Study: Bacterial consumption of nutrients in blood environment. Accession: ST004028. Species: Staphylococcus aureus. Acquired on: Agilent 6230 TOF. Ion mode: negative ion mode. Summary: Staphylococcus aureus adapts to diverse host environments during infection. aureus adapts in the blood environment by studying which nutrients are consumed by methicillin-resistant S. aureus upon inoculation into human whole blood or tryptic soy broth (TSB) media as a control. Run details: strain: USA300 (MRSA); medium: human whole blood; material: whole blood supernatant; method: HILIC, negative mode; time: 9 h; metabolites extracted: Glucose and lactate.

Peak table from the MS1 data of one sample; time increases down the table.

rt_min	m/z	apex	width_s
10.40	251.096	7.5e3	19
10.40	496.306	7.4e3	55
10.41	735.453	6.4e3	34
10.43	650.516	1.1e4	75
10.43	542.830	1.1e4	101
10.43	644.769	6.5e3	42
10.45	135.970	3.2e4	147
10.45	495.302	2.1e4	49
10.45	174.955	7.7e3	10
10.46	155.005	1.0e4	17
10.46	558.805	9.1e3	103
10.46	270.075	8.2e3	23
10.46	1038.005	8.1e3	56
10.46	264.108	7.5e3	31
10.46	251.100	6.9e3	12
10.46	476.842	6.3e3	78
10.48	297.150	1.6e4	151
10.48	310.115	1.2e4	27
10.48	351.090	8.2e3	17
10.48	132.918	6.4e3	27
10.48	141.984	6.3e3	21
10.50	408.853	6.5e3	52
10.50	340.228	6.1e3	36
10.50	162.944	5.9e3	52
10.51	300.074	7.1e3	17
10.51	224.988	6.4e3	9
10.53	378.102	3.0e4	28
10.53	474.842	1.1e4	98
10.53	327.104	6.1e3	17
10.55	406.856	1.1e4	102
10.55	99.972	6.0e3	142
10.56	778.743	8.0e3	66
10.56	379.137	7.8e3	23
10.56	628.791	6.7e3	105
10.56	425.080	5.8e3	15
10.60	696.778	6.3e3	97
10.61	269.085	2.9e4	21
10.61	271.075	1.0e4	28
10.61	694.778	9.8e3	99
10.61	286.076	8.7e3	12
